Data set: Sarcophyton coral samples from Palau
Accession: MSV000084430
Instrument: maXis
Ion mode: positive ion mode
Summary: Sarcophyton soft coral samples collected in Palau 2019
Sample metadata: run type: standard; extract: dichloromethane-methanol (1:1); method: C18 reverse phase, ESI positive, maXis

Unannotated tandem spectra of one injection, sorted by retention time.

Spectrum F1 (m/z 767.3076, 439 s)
* 371.174 : 1
* 389.187 : 1
* 519.192 : 1
* 619.287 : 7
* 620.290 : 2
* 621.295 : 1
* 767.307 : 100

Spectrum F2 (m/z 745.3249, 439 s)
* 83.052 : 22
* 101.065 : 16
* 102.068 : 2
* 148.998 : 100
* 150.002 : 9
* 161.036 : 2
* 167.011 : 10
* 183.154 : 1
* 184.053 : 2
* 200.931 : 1
* 201.164 : 2
* 231.085 : 9
* 232.088 : 2
* 249.095 : 8
* 331.179 : 6
* 332.187 : 1
* 349.192 : 6
* 367.196 : 1
* 427.206 : 2
* 427.239 : 3
* 497.205 : 3
* 498.210 : 3

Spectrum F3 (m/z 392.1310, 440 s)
* 148.997 : 44
* 153.015 : 8
* 157.029 : 10
* 171.029 : 37
* 173.024 : 8
* 175.044 : 21
* 180.033 : 7
* 193.053 : 14
* 203.063 : 10
* 212.069 : 27
* 222.971 : 9
* 240.986 : 9
* 287.042 : 15
* 288.047 : 8
* 305.059 : 48
* 306.065 : 9
* 308.171 : 7
* 318.122 : 25
* 323.069 : 100
* 324.073 : 9
* 341.081 : 47
* 392.134 : 15

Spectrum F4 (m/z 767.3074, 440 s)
* 289.092 : 1
* 371.173 : 2
* 389.189 : 1
* 519.196 : 1
* 619.287 : 7
* 620.290 : 3
* 767.307 : 100

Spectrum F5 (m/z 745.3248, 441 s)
* 83.051 : 22
* 84.057 : 1
* 101.065 : 21
* 119.077 : 2
* 148.998 : 100
* 150.003 : 11
* 167.012 : 11
* 231.085 : 10
* 232.090 : 3
* 249.094 : 8
* 252.171 : 1
* 331.179 : 4
* 332.189 : 1
* 336.859 : 2
* 349.190 : 4
* 376.955 : 1
* 414.872 : 2
* 427.198 : 3
* 427.257 : 1
* 428.207 : 1
* 497.214 : 3
* 523.207 : 1

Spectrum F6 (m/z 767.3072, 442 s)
* 304.901 : 2
* 313.271 : 4
* 339.182 : 2
* 369.129 : 2
* 371.185 : 4
* 437.195 : 5
* 619.286 : 7
* 620.292 : 5
* 767.306 : 100

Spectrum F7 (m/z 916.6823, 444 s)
* 104.076 : 50
* 184.051 : 15
* 206.044 : 3
* 325.266 : 3
* 339.178 : 6
* 368.041 : 6
* 492.379 : 8
* 510.388 : 50
* 511.395 : 20
* 532.529 : 4
* 548.532 : 10
* 549.550 : 5
* 550.546 : 3
* 572.343 : 7
* 573.349 : 4
* 578.641 : 3
* 587.548 : 6
* 853.543 : 4
* 898.656 : 4
* 899.672 : 4
* 914.677 : 5
* 916.684 : 100

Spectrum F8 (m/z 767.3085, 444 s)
* 164.898 : 5
* 226.932 : 7
* 373.151 : 4
* 437.182 : 5
* 556.861 : 4
* 619.293 : 4
* 620.269 : 4
* 767.307 : 100

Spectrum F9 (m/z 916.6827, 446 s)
* 104.076 : 36
* 154.981 : 5
* 183.042 : 4
* 184.052 : 30
* 226.934 : 9
* 355.177 : 4
* 368.041 : 6
* 492.375 : 4
* 510.390 : 68
* 511.392 : 21
* 530.526 : 6
* 546.513 : 4
* 548.541 : 10
* 549.554 : 5
* 553.256 : 4
* 554.259 : 5
* 572.346 : 7
* 587.547 : 6
* 853.556 : 4
* 898.674 : 7
* 899.672 : 4
* 916.684 : 100

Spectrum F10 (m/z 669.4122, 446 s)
* 136.022 : 5
* 147.988 : 7
* 200.936 : 5
* 262.910 : 6
* 313.168 : 5
* 323.187 : 100
* 324.193 : 20
* 337.177 : 5
* 338.174 : 29
* 339.181 : 43
* 340.188 : 9
* 341.192 : 7
* 353.161 : 5
* 353.198 : 25
* 354.172 : 8
* 354.204 : 21
* 355.209 : 15
* 371.178 : 6
* 373.192 : 7
* 560.498 : 5
* 622.029 : 32
* 667.386 : 6

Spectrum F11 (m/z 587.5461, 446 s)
* 187.087 : 5
* 194.913 : 4
* 246.927 : 4
* 322.859 : 4
* 339.178 : 5
* 475.992 : 4
* 558.011 : 11
* 587.546 : 100

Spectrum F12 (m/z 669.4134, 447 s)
* 171.094 : 4
* 200.932 : 5
* 202.074 : 7
* 288.912 : 4
* 322.183 : 6
* 323.187 : 100
* 324.193 : 42
* 338.173 : 42
* 339.182 : 35
* 340.190 : 6
* 353.200 : 29
* 354.201 : 20
* 355.175 : 12
* 355.213 : 13
* 356.203 : 5
* 357.199 : 9
* 371.172 : 5
* 560.504 : 4
* 622.037 : 9
* 637.393 : 4
* 667.407 : 6
* 667.522 : 5

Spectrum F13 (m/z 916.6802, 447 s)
* 104.076 : 38
* 184.052 : 20
* 280.253 : 4
* 308.279 : 4
* 350.025 : 4
* 372.895 : 4
* 510.388 : 43
* 511.398 : 16
* 530.548 : 3
* 546.531 : 5
* 548.540 : 10
* 553.256 : 4
* 576.844 : 4
* 587.541 : 4
* 898.682 : 13
* 914.663 : 4
* 916.682 : 100

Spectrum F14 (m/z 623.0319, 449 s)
* 125.963 : 4
* 287.934 : 4
* 289.930 : 7
* 290.915 : 4
* 291.925 : 4
* 331.942 : 10
* 351.950 : 8
* 353.946 : 4
* 373.955 : 5
* 393.963 : 21
* 395.959 : 4
* 413.970 : 14
* 415.966 : 13
* 455.983 : 20
* 457.979 : 6
* 475.990 : 19
* 477.985 : 32
* 540.004 : 94
* 541.006 : 10
* 558.014 : 30
* 559.019 : 4
* 623.032 : 100

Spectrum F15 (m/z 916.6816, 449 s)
* 104.076 : 57
* 154.984 : 4
* 184.051 : 13
* 295.102 : 3
* 350.030 : 4
* 368.050 : 5
* 492.372 : 5
* 510.389 : 56
* 511.395 : 30
* 512.396 : 7
* 530.528 : 7
* 548.535 : 16
* 549.538 : 10
* 572.349 : 6
* 587.550 : 5
* 898.670 : 13
* 899.675 : 6
* 914.646 : 3
* 916.683 : 100

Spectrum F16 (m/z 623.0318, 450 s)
* 289.931 : 5
* 290.913 : 4
* 329.946 : 4
* 331.944 : 8
* 351.950 : 6
* 393.964 : 16
* 413.970 : 11
* 415.966 : 11
* 455.983 : 15
* 457.979 : 4
* 475.990 : 18
* 477.985 : 31
* 478.981 : 5
* 540.004 : 79
* 541.007 : 9
* 558.015 : 25
* 623.032 : 100

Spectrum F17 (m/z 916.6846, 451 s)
* 104.076 : 42
* 121.073 : 3
* 184.051 : 24
* 211.072 : 3
* 212.076 : 3
* 339.184 : 3
* 355.181 : 3
* 368.039 : 3
* 492.372 : 5
* 510.389 : 52
* 511.393 : 21
* 548.507 : 6
* 548.544 : 13
* 549.545 : 7
* 572.352 : 8
* 573.352 : 6
* 587.545 : 4
* 898.677 : 12
* 900.677 : 3
* 914.633 : 4
* 916.685 : 100

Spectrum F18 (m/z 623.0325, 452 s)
* 269.923 : 4
* 287.936 : 4
* 289.931 : 5
* 331.944 : 9
* 351.950 : 7
* 353.947 : 4
* 373.956 : 4
* 393.963 : 17
* 413.971 : 11
* 415.965 : 13
* 455.982 : 16
* 457.978 : 4
* 475.989 : 18
* 477.985 : 32
* 478.982 : 4
* 540.004 : 86
* 541.006 : 10
* 558.014 : 28
* 623.032 : 100

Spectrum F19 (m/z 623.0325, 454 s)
* 289.931 : 6
* 290.915 : 4
* 291.926 : 4
* 331.943 : 8
* 351.950 : 7
* 353.946 : 4
* 393.963 : 18
* 413.970 : 12
* 415.966 : 12
* 455.982 : 17
* 457.978 : 5
* 475.989 : 19
* 477.986 : 31
* 540.004 : 80
* 541.005 : 10
* 558.014 : 24
* 623.032 : 100

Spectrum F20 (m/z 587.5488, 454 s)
* 200.931 : 5
* 453.227 : 4
* 558.012 : 13
* 559.026 : 4
* 586.034 : 3
* 587.547 : 100

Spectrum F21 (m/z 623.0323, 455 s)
* 269.921 : 5
* 289.930 : 6
* 290.916 : 4
* 329.948 : 4
* 331.943 : 11
* 351.950 : 7
* 353.946 : 4
* 393.962 : 19
* 413.970 : 12
* 415.967 : 14
* 455.984 : 17
* 457.979 : 6
* 475.990 : 19
* 477.985 : 33
* 478.983 : 4
* 540.004 : 84
* 541.009 : 10
* 558.016 : 28
* 559.023 : 4
* 623.032 : 100

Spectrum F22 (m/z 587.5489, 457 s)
* 200.930 : 6
* 388.223 : 4
* 393.956 : 5
* 399.198 : 4
* 496.958 : 4
* 511.218 : 5
* 558.018 : 15
* 559.018 : 5
* 587.550 : 100

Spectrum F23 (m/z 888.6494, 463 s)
* 104.076 : 51
* 105.079 : 3
* 184.051 : 40
* 185.056 : 3
* 226.933 : 4
* 330.901 : 3
* 433.304 : 3
* 482.357 : 32
* 483.358 : 9
* 492.378 : 4
* 493.375 : 3
* 502.500 : 4
* 510.386 : 42
* 511.393 : 12
* 518.493 : 3
* 520.509 : 8
* 521.509 : 3
* 544.315 : 7
* 572.350 : 4
* 870.645 : 13
* 871.651 : 7
* 888.650 : 100

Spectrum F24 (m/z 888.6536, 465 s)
* 86.062 : 3
* 104.076 : 49
* 105.079 : 6
* 184.052 : 30
* 419.258 : 4
* 482.357 : 34
* 483.361 : 9
* 484.362 : 3
* 492.375 : 6
* 502.492 : 3
* 510.387 : 21
* 511.397 : 9
* 520.502 : 11
* 544.318 : 4
* 572.347 : 5
* 573.350 : 3
* 587.541 : 5
* 702.619 : 3
* 870.637 : 8
* 871.647 : 3
* 872.648 : 3
* 888.651 : 100

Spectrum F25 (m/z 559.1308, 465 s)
* 80.914 : 1
* 128.923 : 1
* 175.012 : 1
* 224.046 : 1
* 226.935 : 1
* 235.082 : 1
* 301.048 : 1
* 559.129 : 100

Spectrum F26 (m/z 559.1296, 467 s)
* 128.921 : 1
* 225.038 : 1
* 301.046 : 1
* 357.061 : 1
* 559.129 : 100

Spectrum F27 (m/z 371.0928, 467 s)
* 73.011 : 16
* 91.023 : 11
* 124.061 : 6
* 149.018 : 8
* 167.032 : 6
* 265.008 : 9
* 266.983 : 91
* 267.988 : 16
* 268.967 : 25
* 269.962 : 6
* 281.038 : 24
* 282.041 : 15
* 283.016 : 12
* 284.017 : 7
* 284.995 : 100
* 285.995 : 29
* 286.992 : 11
* 299.051 : 46
* 301.046 : 9
* 303.009 : 13
* 355.062 : 14
* 369.255 : 6

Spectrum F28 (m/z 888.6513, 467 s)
* 104.076 : 60
* 154.985 : 3
* 184.052 : 23
* 185.062 : 4
* 464.345 : 4
* 478.850 : 3
* 482.356 : 39
* 483.356 : 13
* 492.380 : 5
* 493.368 : 3
* 502.488 : 3
* 503.508 : 3
* 510.388 : 24
* 511.396 : 10
* 512.390 : 4
* 520.505 : 10
* 544.311 : 4
* 587.543 : 4
* 701.603 : 3
* 870.641 : 10
* 871.647 : 7
* 888.651 : 100

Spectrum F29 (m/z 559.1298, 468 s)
* 223.072 : 1
* 236.912 : 1
* 288.905 : 1
* 373.114 : 1
* 559.131 : 100

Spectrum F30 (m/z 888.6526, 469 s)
* 104.076 : 63
* 105.080 : 4
* 184.053 : 26
* 339.178 : 4
* 350.027 : 3
* 464.358 : 3
* 482.355 : 32
* 483.364 : 8
* 484.386 : 3
* 492.372 : 5
* 503.488 : 3
* 510.382 : 19
* 511.386 : 13
* 520.505 : 7
* 521.508 : 4
* 544.320 : 4
* 572.347 : 4
* 587.538 : 3
* 870.647 : 8
* 871.652 : 5
* 886.663 : 3
* 888.653 : 100
